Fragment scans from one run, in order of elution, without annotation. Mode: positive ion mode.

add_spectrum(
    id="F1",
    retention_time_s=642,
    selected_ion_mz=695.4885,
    peakList={117.096: 100, 157.126: 55, 175.137: 73, 389.252: 67, 419.263: 65, 424.273: 60, 438.289: 60, 447.293: 85, 453.294: 50, 467.310: 54, 477.302: 56, 482.315: 47, 505.334: 84, 563.377: 59, 593.385: 60, 621.417: 70, 651.427: 58, 679.457: 73}
)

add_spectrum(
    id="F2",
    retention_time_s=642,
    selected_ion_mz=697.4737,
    peakList={117.095: 8, 175.136: 6, 389.251: 6, 395.252: 6, 419.260: 7, 424.272: 8, 438.289: 7, 447.293: 9, 453.294: 7, 467.309: 7, 477.304: 5, 482.316: 6, 505.335: 7, 511.333: 6, 563.375: 6, 621.415: 7, 679.461: 7, 697.475: 100}
)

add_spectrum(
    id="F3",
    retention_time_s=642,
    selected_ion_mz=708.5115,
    peakList={117.095: 76, 175.136: 84, 389.251: 72, 409.268: 58, 438.289: 66, 446.286: 77, 447.293: 100, 467.311: 61, 475.308: 55, 504.327: 79, 505.331: 69, 563.377: 71, 621.416: 74, 679.458: 68, 695.453: 60, 706.137: 89, 706.470: 97, 706.807: 93}
)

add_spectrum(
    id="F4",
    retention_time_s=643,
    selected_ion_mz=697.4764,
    peakList={117.095: 7, 380.248: 5, 389.252: 6, 395.254: 5, 409.269: 6, 419.263: 6, 424.273: 7, 438.289: 7, 447.295: 9, 453.296: 7, 467.312: 6, 482.316: 7, 505.337: 6, 563.377: 5, 621.418: 8, 651.428: 6, 679.461: 7, 697.478: 100}
)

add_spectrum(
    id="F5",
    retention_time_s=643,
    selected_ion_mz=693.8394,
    peakList={117.096: 96, 175.137: 63, 389.252: 82, 395.254: 61, 409.271: 69, 419.263: 67, 424.276: 93, 438.289: 76, 447.294: 100, 453.295: 73, 477.302: 61, 482.315: 60, 505.335: 95, 511.338: 69, 563.376: 88, 621.418: 79, 651.429: 63, 679.458: 89}
)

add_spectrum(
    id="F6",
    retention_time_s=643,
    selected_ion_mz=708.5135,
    peakList={117.095: 68, 175.137: 51, 388.247: 55, 389.253: 55, 417.267: 48, 438.290: 55, 446.289: 69, 447.295: 91, 467.310: 53, 475.309: 52, 505.337: 72, 563.376: 63, 621.422: 59, 679.461: 59, 682.468: 53, 706.141: 83, 706.476: 100, 706.808: 71}
)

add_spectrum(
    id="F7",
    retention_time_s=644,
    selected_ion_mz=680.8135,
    peakList={117.096: 46, 409.271: 42, 438.289: 32, 447.295: 44, 491.317: 30, 505.338: 33, 563.375: 30, 665.447: 33, 677.460: 100, 677.712: 97, 677.794: 68, 677.958: 72, 678.127: 49, 678.208: 48, 678.458: 74, 678.700: 61, 678.951: 62, 679.208: 29}
)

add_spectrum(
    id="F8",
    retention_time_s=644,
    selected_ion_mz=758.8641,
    peakList={99.086: 42, 115.080: 46, 117.096: 84, 133.090: 37, 157.126: 56, 175.137: 71, 233.179: 48, 447.293: 43, 467.308: 35, 505.334: 36, 621.419: 38, 679.460: 37, 755.174: 50, 755.508: 100, 755.845: 98, 756.180: 45, 756.506: 51, 756.996: 42}
)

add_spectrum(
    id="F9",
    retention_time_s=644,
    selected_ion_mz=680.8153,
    peakList={117.096: 68, 389.252: 38, 431.282: 44, 433.282: 40, 447.295: 54, 491.319: 39, 505.337: 48, 563.375: 41, 621.420: 42, 665.446: 43, 677.460: 81, 677.710: 100, 677.796: 42, 677.962: 76, 678.214: 46, 678.454: 64, 678.701: 53, 678.947: 44}
)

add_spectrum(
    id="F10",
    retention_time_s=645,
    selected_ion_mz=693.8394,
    peakList={117.096: 100, 175.138: 72, 380.251: 58, 389.254: 66, 395.256: 67, 419.264: 74, 424.275: 69, 438.290: 66, 447.295: 92, 453.296: 90, 482.315: 66, 505.336: 83, 511.338: 62, 563.379: 67, 593.387: 55, 621.420: 71, 651.430: 62, 679.465: 81}
)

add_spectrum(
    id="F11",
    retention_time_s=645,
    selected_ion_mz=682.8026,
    peakList={117.096: 8, 389.253: 8, 402.262: 8, 409.269: 10, 431.282: 7, 433.280: 8, 438.290: 8, 447.294: 11, 460.304: 7, 489.325: 8, 496.330: 6, 505.336: 8, 563.378: 7, 621.418: 8, 665.448: 6, 679.460: 10, 680.466: 9, 682.803: 100}
)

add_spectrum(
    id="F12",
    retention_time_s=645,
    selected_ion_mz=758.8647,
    peakList={99.085: 42, 115.081: 41, 117.096: 100, 157.126: 57, 175.138: 77, 233.179: 47, 389.253: 46, 447.293: 68, 490.315: 46, 505.337: 52, 563.377: 49, 621.419: 49, 737.505: 45, 755.170: 67, 755.509: 84, 755.843: 53, 756.182: 41, 756.502: 58}
)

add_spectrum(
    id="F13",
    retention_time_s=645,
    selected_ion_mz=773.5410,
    peakList={99.085: 47, 117.096: 100, 133.091: 45, 157.127: 48, 175.138: 82, 233.178: 37, 389.255: 42, 447.295: 48, 454.285: 34, 483.308: 35, 505.339: 47, 563.378: 54, 621.419: 47, 737.501: 42, 769.497: 40, 769.855: 40, 770.185: 71, 770.511: 45}
)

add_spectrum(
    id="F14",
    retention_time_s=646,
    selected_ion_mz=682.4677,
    peakList={117.096: 6, 380.250: 4, 389.255: 6, 402.263: 5, 431.282: 6, 433.278: 5, 438.291: 6, 447.294: 7, 460.305: 5, 467.311: 5, 491.320: 5, 505.337: 6, 563.377: 5, 607.404: 5, 621.420: 5, 665.445: 5, 679.460: 7, 682.468: 100}
)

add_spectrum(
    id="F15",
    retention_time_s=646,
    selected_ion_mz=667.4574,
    peakList={117.096: 10, 175.137: 8, 186.128: 6, 380.250: 7, 389.252: 8, 409.271: 10, 438.290: 11, 447.293: 16, 467.314: 10, 496.331: 8, 505.336: 9, 525.357: 7, 563.377: 9, 621.419: 11, 648.111: 9, 648.448: 9, 648.782: 7, 667.458: 100}
)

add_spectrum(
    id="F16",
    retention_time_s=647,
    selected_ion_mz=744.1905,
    peakList={99.086: 34, 117.096: 62, 157.126: 55, 175.136: 74, 233.178: 36, 439.281: 44, 447.296: 41, 468.303: 35, 496.333: 34, 505.335: 39, 526.346: 39, 563.379: 36, 621.424: 34, 737.500: 42, 740.497: 52, 740.834: 100, 741.172: 84, 741.501: 56}
)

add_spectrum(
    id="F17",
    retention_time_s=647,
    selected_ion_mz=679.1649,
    peakList={117.096: 75, 175.137: 54, 389.252: 72, 402.262: 67, 409.271: 62, 431.282: 73, 433.281: 85, 438.293: 53, 447.293: 100, 460.303: 70, 467.314: 58, 491.320: 55, 505.337: 80, 563.378: 68, 607.405: 66, 621.419: 69, 665.446: 55, 677.458: 86}
)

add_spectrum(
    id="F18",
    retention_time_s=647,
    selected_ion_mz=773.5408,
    peakList={117.096: 96, 157.126: 55, 175.137: 100, 389.254: 46, 409.269: 61, 421.245: 41, 447.296: 72, 467.315: 53, 496.331: 41, 505.338: 53, 563.381: 50, 595.374: 44, 621.420: 66, 679.463: 48, 737.508: 66, 769.497: 48, 770.186: 58, 770.512: 45}
)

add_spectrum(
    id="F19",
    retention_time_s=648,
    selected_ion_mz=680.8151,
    peakList={117.095: 100, 175.137: 76, 375.237: 64, 389.252: 89, 409.270: 65, 431.281: 66, 433.278: 83, 447.294: 97, 467.311: 69, 491.320: 66, 505.336: 85, 549.364: 64, 563.375: 79, 607.402: 71, 621.418: 85, 665.445: 77, 677.711: 72, 677.958: 76}
)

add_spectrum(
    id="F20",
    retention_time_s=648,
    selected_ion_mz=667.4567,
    peakList={117.095: 7, 175.137: 6, 313.201: 4, 380.247: 7, 389.252: 9, 409.270: 8, 409.769: 4, 438.289: 9, 447.294: 13, 467.310: 10, 467.813: 4, 496.332: 7, 505.335: 10, 525.352: 5, 554.372: 4, 563.377: 10, 621.420: 10, 667.456: 100}
)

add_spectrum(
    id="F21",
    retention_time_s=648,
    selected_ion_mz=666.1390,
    peakList={117.096: 59, 175.137: 50, 233.177: 37, 380.247: 41, 389.252: 73, 409.269: 63, 438.291: 64, 447.294: 100, 467.311: 74, 496.331: 50, 505.334: 75, 525.352: 37, 563.377: 81, 621.418: 77, 662.785: 58, 663.118: 75, 663.452: 53, 663.788: 37}
)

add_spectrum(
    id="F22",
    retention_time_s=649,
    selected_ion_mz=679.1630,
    peakList={117.096: 100, 389.253: 67, 402.262: 82, 409.269: 70, 431.282: 67, 433.277: 94, 438.289: 64, 447.294: 98, 460.305: 90, 489.325: 66, 491.320: 68, 496.331: 62, 505.337: 95, 563.377: 84, 607.404: 68, 621.416: 81, 665.444: 92, 677.457: 92}
)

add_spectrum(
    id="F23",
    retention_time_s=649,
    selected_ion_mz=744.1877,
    peakList={117.095: 100, 157.126: 52, 175.137: 87, 233.178: 49, 389.253: 55, 438.288: 46, 439.281: 57, 447.294: 60, 467.311: 50, 505.335: 46, 563.376: 51, 621.418: 47, 679.462: 58, 737.500: 51, 739.481: 47, 740.492: 53, 740.833: 57, 741.168: 53}
)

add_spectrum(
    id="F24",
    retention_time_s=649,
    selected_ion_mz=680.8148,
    peakList={117.096: 87, 175.136: 61, 375.238: 59, 389.252: 73, 409.270: 60, 431.283: 72, 433.280: 84, 438.292: 64, 447.294: 100, 460.306: 65, 467.311: 61, 491.321: 77, 505.334: 94, 549.360: 62, 563.379: 80, 607.402: 75, 621.421: 87, 665.445: 86}
)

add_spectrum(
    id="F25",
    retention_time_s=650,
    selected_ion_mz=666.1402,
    peakList={117.096: 55, 175.137: 58, 351.228: 30, 371.242: 31, 380.248: 47, 389.252: 83, 409.269: 69, 438.290: 74, 438.793: 35, 447.294: 96, 448.296: 33, 467.311: 65, 496.330: 48, 505.335: 98, 525.352: 37, 563.379: 78, 621.418: 100, 663.119: 35}
)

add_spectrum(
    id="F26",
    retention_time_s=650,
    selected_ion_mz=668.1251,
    peakList={117.096: 9, 175.137: 6, 351.228: 6, 380.250: 9, 389.252: 12, 409.270: 11, 409.771: 6, 438.290: 12, 438.794: 7, 447.294: 16, 467.310: 13, 496.333: 9, 505.337: 13, 525.354: 7, 563.377: 11, 621.419: 12, 666.453: 8, 668.126: 100}
)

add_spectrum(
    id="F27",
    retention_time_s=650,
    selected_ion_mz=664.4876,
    peakList={117.096: 56, 175.137: 41, 186.128: 32, 351.228: 31, 380.247: 54, 389.253: 72, 409.270: 62, 409.774: 30, 438.290: 77, 438.793: 33, 447.293: 100, 467.310: 66, 467.813: 33, 496.332: 52, 505.336: 85, 525.354: 41, 563.377: 77, 621.419: 87}
)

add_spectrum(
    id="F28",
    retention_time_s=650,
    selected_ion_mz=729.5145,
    peakList={117.095: 90, 157.126: 55, 175.137: 83, 233.178: 46, 389.251: 44, 446.286: 50, 447.293: 57, 463.291: 44, 475.307: 51, 504.327: 54, 505.332: 63, 563.376: 63, 621.416: 51, 679.457: 61, 695.452: 46, 726.157: 64, 726.490: 100, 726.826: 52}
)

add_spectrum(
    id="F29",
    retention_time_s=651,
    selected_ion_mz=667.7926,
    peakList={117.096: 6, 175.137: 4, 380.249: 5, 389.254: 7, 409.270: 7, 409.772: 3, 438.291: 8, 438.792: 4, 447.295: 10, 467.311: 8, 467.813: 4, 496.333: 5, 496.835: 4, 505.337: 9, 525.353: 4, 563.379: 8, 621.419: 9, 667.793: 100}
)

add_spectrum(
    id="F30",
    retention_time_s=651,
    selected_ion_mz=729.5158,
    peakList={99.086: 63, 117.096: 100, 157.126: 55, 175.137: 75, 233.178: 58, 389.255: 59, 409.270: 55, 446.288: 65, 447.295: 71, 475.308: 59, 504.330: 59, 505.337: 77, 563.378: 71, 621.421: 59, 637.413: 56, 679.462: 65, 726.161: 65, 726.493: 72}
)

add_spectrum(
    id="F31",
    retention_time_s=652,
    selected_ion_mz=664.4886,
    peakList={117.096: 49, 175.138: 43, 233.178: 33, 313.201: 31, 351.228: 32, 380.249: 54, 389.253: 76, 409.272: 81, 438.291: 72, 438.793: 40, 447.295: 100, 467.311: 75, 496.332: 46, 505.337: 82, 525.354: 42, 554.376: 30, 563.379: 78, 621.421: 80}
)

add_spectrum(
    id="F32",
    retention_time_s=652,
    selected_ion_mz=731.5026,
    peakList={117.096: 7, 175.137: 6, 389.252: 6, 409.269: 5, 417.269: 6, 438.290: 5, 446.289: 7, 447.295: 8, 467.312: 5, 475.310: 6, 504.330: 7, 505.337: 7, 533.353: 5, 563.376: 6, 621.419: 6, 679.460: 5, 695.457: 5, 731.502: 100}
)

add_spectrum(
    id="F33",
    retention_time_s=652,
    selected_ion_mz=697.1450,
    peakList={117.095: 7, 175.137: 5, 389.255: 7, 409.271: 4, 438.291: 7, 438.792: 4, 447.294: 5, 453.298: 4, 467.311: 5, 505.334: 5, 607.405: 4, 621.419: 5, 679.458: 6, 682.458: 5, 693.466: 8, 693.713: 10, 693.962: 7, 697.144: 100}
)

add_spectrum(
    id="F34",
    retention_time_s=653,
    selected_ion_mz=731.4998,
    peakList={117.095: 6, 388.246: 5, 389.252: 5, 409.269: 6, 417.265: 7, 438.290: 7, 446.286: 6, 447.294: 6, 467.311: 5, 475.307: 7, 496.332: 6, 504.330: 7, 505.336: 7, 533.351: 6, 621.417: 6, 679.461: 5, 695.456: 5, 731.501: 100}
)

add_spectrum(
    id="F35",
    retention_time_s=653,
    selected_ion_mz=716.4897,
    peakList={117.096: 6, 389.252: 5, 409.267: 5, 419.264: 5, 424.272: 5, 438.292: 5, 447.294: 6, 453.296: 8, 467.312: 5, 482.313: 5, 505.335: 5, 621.422: 6, 709.469: 6, 713.984: 7, 714.233: 9, 714.485: 8, 714.736: 6, 716.491: 100}
)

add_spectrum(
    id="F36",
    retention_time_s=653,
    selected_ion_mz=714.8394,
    peakList={117.096: 91, 175.138: 76, 389.253: 61, 395.254: 57, 409.270: 69, 438.292: 72, 447.294: 63, 453.295: 52, 477.308: 64, 505.335: 62, 563.376: 54, 621.418: 66, 651.430: 55, 679.463: 59, 709.472: 59, 711.482: 88, 711.820: 100, 712.156: 69}
)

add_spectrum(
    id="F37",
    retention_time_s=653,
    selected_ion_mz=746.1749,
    peakList={389.253: 6, 391.233: 6, 409.269: 8, 410.260: 7, 438.288: 6, 439.282: 7, 447.294: 9, 467.308: 7, 468.301: 7, 496.332: 6, 497.324: 7, 505.336: 8, 555.363: 6, 563.377: 6, 621.419: 7, 679.460: 6, 737.500: 8, 746.175: 100}
)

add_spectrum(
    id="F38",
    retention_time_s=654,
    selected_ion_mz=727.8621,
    peakList={117.095: 100, 175.136: 70, 389.252: 65, 409.271: 58, 438.290: 58, 446.289: 82, 447.293: 75, 467.313: 61, 475.306: 75, 505.336: 98, 533.349: 62, 563.377: 74, 621.419: 62, 637.414: 65, 679.462: 65, 725.240: 58, 725.488: 81, 725.824: 63}
)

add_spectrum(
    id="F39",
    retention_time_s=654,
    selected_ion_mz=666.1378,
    peakList={117.096: 55, 175.136: 35, 313.200: 26, 380.248: 34, 389.252: 67, 409.268: 54, 409.770: 27, 438.290: 63, 438.791: 31, 447.294: 100, 467.310: 53, 467.812: 30, 496.331: 46, 505.334: 81, 525.351: 35, 563.376: 75, 621.418: 78, 622.421: 26}
)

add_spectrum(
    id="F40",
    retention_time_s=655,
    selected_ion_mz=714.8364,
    peakList={117.095: 100, 175.136: 82, 389.251: 61, 409.268: 54, 424.274: 73, 438.289: 61, 447.294: 73, 453.295: 80, 467.311: 73, 482.314: 74, 505.335: 77, 511.335: 55, 535.346: 62, 563.374: 57, 621.419: 68, 651.426: 69, 679.460: 81, 709.469: 64}
)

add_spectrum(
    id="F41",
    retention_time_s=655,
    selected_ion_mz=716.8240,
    peakList={117.095: 6, 175.136: 6, 389.251: 6, 395.254: 7, 409.269: 7, 419.263: 7, 438.289: 7, 447.294: 6, 453.296: 8, 482.314: 7, 496.331: 6, 505.336: 6, 511.337: 6, 621.418: 6, 679.460: 7, 714.229: 7, 714.484: 7, 716.824: 100}
)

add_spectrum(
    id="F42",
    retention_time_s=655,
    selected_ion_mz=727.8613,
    peakList={117.095: 91, 175.136: 52, 388.246: 58, 389.252: 62, 409.269: 50, 417.263: 66, 438.289: 66, 446.287: 69, 447.293: 80, 475.306: 71, 504.326: 65, 505.334: 59, 563.375: 68, 621.417: 62, 679.459: 67, 725.238: 56, 725.489: 100, 725.820: 56}
)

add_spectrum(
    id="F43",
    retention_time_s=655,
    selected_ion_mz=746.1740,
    peakList={117.095: 8, 380.247: 7, 381.239: 10, 389.252: 7, 410.257: 7, 438.289: 10, 439.282: 8, 447.293: 8, 467.308: 9, 468.302: 9, 497.324: 10, 526.345: 8, 563.374: 8, 621.420: 8, 679.462: 8, 737.499: 8, 739.479: 7, 746.173: 100}
)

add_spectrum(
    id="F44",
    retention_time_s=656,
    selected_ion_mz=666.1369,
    peakList={117.095: 64, 175.137: 43, 313.201: 32, 371.240: 30, 380.246: 47, 389.252: 80, 409.267: 66, 409.768: 30, 438.290: 75, 438.791: 39, 447.292: 100, 467.309: 65, 467.810: 34, 496.330: 59, 505.334: 92, 525.351: 37, 563.375: 85, 621.416: 96}
)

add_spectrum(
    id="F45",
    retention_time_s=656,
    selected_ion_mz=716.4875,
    peakList={117.095: 5, 175.136: 4, 389.251: 5, 395.251: 4, 419.261: 4, 424.274: 5, 447.292: 4, 453.293: 5, 467.308: 3, 482.314: 4, 505.332: 4, 511.335: 4, 563.375: 4, 621.418: 4, 679.459: 5, 709.467: 4, 714.232: 3, 716.488: 100}
)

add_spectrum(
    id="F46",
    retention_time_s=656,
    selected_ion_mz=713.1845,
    peakList={117.095: 94, 175.136: 82, 395.253: 67, 409.266: 67, 419.261: 63, 424.273: 92, 438.287: 65, 447.294: 72, 453.293: 100, 467.310: 68, 482.314: 64, 496.329: 63, 505.331: 57, 540.358: 62, 563.375: 69, 621.414: 69, 679.459: 69, 709.468: 79}
)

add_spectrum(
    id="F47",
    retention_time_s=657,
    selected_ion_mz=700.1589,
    peakList={117.095: 42, 175.136: 21, 389.252: 21, 431.283: 28, 433.276: 22, 438.287: 27, 447.294: 28, 460.300: 35, 489.321: 25, 496.329: 21, 505.331: 24, 563.375: 23, 665.439: 23, 682.466: 31, 696.808: 52, 697.141: 100, 697.472: 58, 697.808: 25}
)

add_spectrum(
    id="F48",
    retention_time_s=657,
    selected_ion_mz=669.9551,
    peakList={667.454: 83, 667.789: 100, 668.123: 61}
)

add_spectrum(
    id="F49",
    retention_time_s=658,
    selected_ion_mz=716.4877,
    peakList={117.095: 5, 389.251: 4, 409.270: 4, 424.273: 4, 438.289: 4, 447.293: 5, 453.294: 4, 467.309: 4, 482.315: 4, 505.334: 5, 511.336: 4, 563.373: 3, 621.415: 4, 679.458: 4, 709.468: 4, 714.232: 4, 714.483: 4, 716.488: 100}
)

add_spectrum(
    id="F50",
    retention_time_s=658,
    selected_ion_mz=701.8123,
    peakList={117.095: 7, 175.136: 4, 389.250: 4, 402.261: 5, 431.279: 5, 433.279: 6, 438.291: 4, 447.293: 7, 460.303: 5, 467.311: 5, 489.323: 6, 491.320: 4, 505.334: 6, 563.377: 5, 621.414: 5, 665.443: 5, 679.457: 6, 701.813: 100}
)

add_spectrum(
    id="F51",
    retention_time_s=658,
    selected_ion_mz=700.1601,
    peakList={117.095: 98, 175.137: 100, 389.252: 81, 409.269: 80, 431.282: 79, 433.278: 95, 438.289: 74, 447.293: 85, 460.301: 70, 467.307: 65, 489.322: 75, 491.318: 67, 505.333: 74, 563.374: 74, 665.444: 78, 679.457: 83, 697.140: 94, 697.478: 96}
)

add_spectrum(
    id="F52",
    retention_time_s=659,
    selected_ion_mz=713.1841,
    peakList={117.096: 81, 175.137: 83, 389.251: 86, 395.254: 73, 409.267: 83, 419.263: 69, 424.274: 88, 438.290: 100, 447.293: 94, 453.296: 75, 467.311: 72, 482.315: 93, 505.334: 75, 511.337: 85, 621.416: 83, 651.427: 74, 679.462: 90, 709.468: 82}
)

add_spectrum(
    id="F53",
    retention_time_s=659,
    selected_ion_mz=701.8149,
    peakList={117.096: 6, 175.137: 4, 389.253: 5, 402.262: 4, 409.270: 4, 431.281: 5, 433.278: 5, 438.292: 6, 447.295: 5, 460.305: 6, 467.311: 5, 489.324: 5, 505.336: 6, 563.379: 5, 621.419: 4, 665.446: 4, 679.462: 3, 701.815: 100}
)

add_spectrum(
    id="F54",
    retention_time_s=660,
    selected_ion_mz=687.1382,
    peakList={117.095: 8, 233.179: 7, 389.253: 10, 409.271: 10, 438.292: 12, 447.296: 13, 467.314: 9, 496.330: 7, 505.335: 10, 525.351: 8, 563.375: 9, 621.420: 11, 667.457: 30, 667.793: 23, 668.123: 13, 668.461: 6, 679.461: 12, 687.140: 100}
)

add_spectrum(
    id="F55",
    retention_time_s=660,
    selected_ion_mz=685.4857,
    peakList={175.138: 12, 389.254: 15, 438.288: 12, 447.294: 15, 496.334: 13, 505.338: 13, 563.376: 13, 621.418: 16, 667.456: 18, 667.794: 17, 679.459: 13, 681.955: 14, 682.133: 55, 682.203: 20, 682.466: 100, 682.802: 52, 683.134: 29, 683.467: 13}
)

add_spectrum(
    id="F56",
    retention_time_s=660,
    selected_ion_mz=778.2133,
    peakList={99.085: 64, 115.080: 63, 117.095: 100, 157.126: 54, 175.137: 64, 186.128: 45, 233.177: 52, 409.269: 54, 432.271: 56, 447.291: 54, 505.335: 53, 519.335: 48, 621.419: 44, 679.459: 58, 737.503: 66, 774.517: 47, 774.849: 63, 775.191: 66}
)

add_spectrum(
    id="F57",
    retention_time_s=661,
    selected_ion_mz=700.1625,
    peakList={117.096: 100, 175.136: 61, 375.238: 57, 389.254: 62, 409.271: 68, 431.283: 69, 433.278: 74, 438.291: 74, 447.293: 93, 460.304: 76, 467.314: 66, 489.326: 58, 491.322: 65, 505.337: 81, 607.407: 59, 621.420: 59, 665.446: 65, 679.461: 80}
)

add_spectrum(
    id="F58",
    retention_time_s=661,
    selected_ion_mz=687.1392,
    peakList={117.096: 6, 175.138: 5, 380.249: 7, 389.254: 9, 409.269: 8, 438.290: 10, 447.295: 10, 467.311: 8, 496.332: 7, 505.335: 9, 525.355: 6, 563.378: 9, 621.419: 9, 667.458: 8, 667.794: 8, 668.128: 5, 679.461: 8, 687.140: 100}
)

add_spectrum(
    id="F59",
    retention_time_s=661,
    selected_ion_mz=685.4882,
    peakList={117.096: 29, 175.137: 20, 380.249: 22, 389.253: 30, 409.270: 32, 438.291: 33, 447.295: 43, 467.310: 29, 505.336: 37, 563.377: 30, 621.417: 32, 667.460: 25, 679.460: 36, 682.133: 48, 682.205: 24, 682.466: 100, 682.805: 53, 683.140: 23}
)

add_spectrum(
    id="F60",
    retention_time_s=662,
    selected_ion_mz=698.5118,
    peakList={117.096: 86, 380.248: 69, 389.252: 77, 402.263: 67, 409.270: 87, 431.282: 88, 433.280: 75, 438.291: 79, 447.295: 89, 460.302: 100, 467.312: 86, 491.320: 80, 505.336: 81, 563.378: 70, 621.417: 90, 665.445: 79, 679.461: 72, 696.714: 76}
)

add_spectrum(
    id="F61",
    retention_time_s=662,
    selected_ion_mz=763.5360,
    peakList={117.095: 99, 157.126: 57, 175.136: 100, 233.178: 57, 410.259: 66, 439.278: 56, 447.295: 64, 468.300: 50, 497.324: 49, 505.335: 53, 563.379: 56, 621.418: 52, 679.462: 55, 737.502: 53, 739.480: 51, 760.182: 78, 760.519: 100, 760.850: 60}
)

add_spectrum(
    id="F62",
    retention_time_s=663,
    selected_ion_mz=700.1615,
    peakList={117.096: 100, 175.137: 60, 389.252: 69, 402.262: 58, 409.270: 69, 431.282: 70, 433.279: 74, 438.292: 62, 447.295: 78, 460.303: 85, 467.311: 70, 491.318: 64, 505.336: 77, 563.377: 68, 607.402: 66, 621.418: 72, 665.446: 78, 679.460: 76}
)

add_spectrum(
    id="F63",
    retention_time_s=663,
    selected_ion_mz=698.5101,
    peakList={117.095: 76, 175.136: 68, 389.252: 80, 409.268: 77, 431.282: 83, 433.278: 72, 438.290: 70, 447.294: 89, 460.302: 89, 489.322: 76, 491.320: 74, 505.336: 77, 563.376: 74, 621.418: 85, 665.446: 73, 679.457: 70, 696.711: 100, 696.966: 94}
)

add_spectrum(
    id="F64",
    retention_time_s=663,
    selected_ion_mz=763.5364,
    peakList={99.085: 43, 117.096: 100, 157.126: 48, 175.136: 73, 233.179: 47, 381.239: 40, 439.275: 43, 447.293: 45, 449.275: 42, 467.312: 45, 497.320: 50, 505.333: 42, 555.363: 40, 621.420: 43, 679.463: 40, 737.501: 49, 760.177: 50, 760.518: 42}
)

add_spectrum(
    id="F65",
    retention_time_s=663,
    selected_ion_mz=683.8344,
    peakList={117.095: 67, 175.136: 52, 313.201: 38, 380.248: 54, 389.253: 84, 409.268: 80, 438.289: 81, 447.294: 100, 467.310: 86, 467.813: 38, 496.331: 77, 505.334: 72, 525.352: 54, 563.376: 74, 621.420: 87, 679.460: 93, 682.135: 55, 682.203: 40}
)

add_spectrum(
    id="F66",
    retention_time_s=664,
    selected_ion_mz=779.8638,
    peakList={99.085: 4, 117.096: 6, 133.091: 3, 175.138: 6, 389.252: 4, 403.252: 5, 409.270: 4, 432.276: 3, 438.292: 5, 461.292: 4, 467.307: 5, 490.319: 4, 519.334: 4, 563.377: 4, 621.420: 3, 667.426: 3, 737.501: 5, 779.863: 100}
)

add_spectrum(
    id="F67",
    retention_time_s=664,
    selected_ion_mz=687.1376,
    peakList={117.095: 5, 175.137: 4, 380.247: 6, 389.252: 7, 409.267: 8, 409.770: 4, 438.289: 9, 438.790: 4, 447.293: 9, 467.310: 8, 496.331: 7, 505.334: 8, 525.350: 4, 554.371: 4, 563.377: 7, 621.417: 8, 679.460: 8, 687.138: 100}
)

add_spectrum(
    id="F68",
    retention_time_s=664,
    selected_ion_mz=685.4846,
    peakList={117.095: 63, 175.137: 48, 313.200: 33, 380.247: 48, 389.252: 81, 409.268: 67, 438.290: 76, 438.789: 34, 447.293: 100, 467.309: 66, 496.331: 62, 496.832: 35, 505.334: 88, 525.353: 43, 563.376: 73, 621.417: 85, 679.458: 91, 682.460: 47}
)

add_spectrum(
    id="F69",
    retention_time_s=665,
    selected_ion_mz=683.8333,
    peakList={117.096: 57, 175.136: 52, 351.226: 36, 380.248: 68, 389.253: 77, 409.268: 78, 438.288: 100, 438.792: 39, 447.293: 98, 467.309: 89, 496.331: 78, 505.334: 84, 525.352: 50, 554.370: 37, 563.375: 72, 621.418: 87, 679.458: 92, 680.462: 40}
)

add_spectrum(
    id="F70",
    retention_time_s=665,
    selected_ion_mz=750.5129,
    peakList={117.096: 6, 175.136: 4, 388.244: 4, 389.253: 4, 409.267: 4, 417.268: 4, 446.287: 5, 447.292: 5, 467.307: 4, 475.306: 4, 504.330: 4, 505.333: 5, 533.349: 4, 562.369: 4, 563.376: 4, 679.457: 4, 737.501: 4, 750.512: 100}
)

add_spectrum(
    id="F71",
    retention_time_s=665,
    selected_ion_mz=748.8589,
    peakList={115.080: 52, 117.096: 100, 157.126: 52, 175.136: 81, 409.269: 51, 438.289: 61, 446.286: 56, 447.292: 64, 463.286: 49, 475.308: 82, 496.328: 53, 504.325: 61, 563.374: 55, 621.417: 56, 679.458: 50, 737.502: 62, 745.504: 64, 745.839: 76}
)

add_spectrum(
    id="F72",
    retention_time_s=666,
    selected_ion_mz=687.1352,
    peakList={117.095: 5, 175.136: 4, 380.247: 5, 389.250: 8, 409.267: 7, 438.289: 8, 438.790: 4, 447.292: 10, 467.309: 8, 467.811: 4, 496.329: 7, 505.334: 8, 525.349: 5, 554.371: 4, 563.375: 7, 621.415: 7, 679.458: 9, 687.136: 100}
)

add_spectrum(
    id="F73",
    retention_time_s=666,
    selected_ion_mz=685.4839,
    peakList={117.095: 63, 175.136: 46, 380.248: 50, 389.251: 75, 409.268: 68, 438.288: 84, 438.792: 39, 447.292: 100, 467.309: 68, 467.811: 32, 496.329: 50, 496.832: 32, 505.334: 83, 525.350: 48, 554.371: 32, 563.374: 75, 621.417: 84, 679.459: 96}
)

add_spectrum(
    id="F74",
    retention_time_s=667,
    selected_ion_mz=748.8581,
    peakList={99.085: 47, 115.079: 49, 117.095: 100, 157.126: 48, 175.136: 72, 233.178: 47, 389.251: 52, 405.246: 63, 417.264: 57, 447.293: 71, 475.306: 71, 504.328: 61, 505.334: 69, 563.375: 59, 621.417: 63, 679.456: 58, 737.497: 60, 745.503: 56}
)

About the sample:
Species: Mus musculus
MS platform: impact
This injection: infection phase: pre; health: Chagas disease (infected); method: LC-MS C18 positive ESI, maXis Impact; time: day 0 post-infection; extract: 50% methanol; treatment: Trypanosoma cruzi infection (CL+Luc); material: feces; latitude and longitude as deposited: 32.84 N, 117.26 W
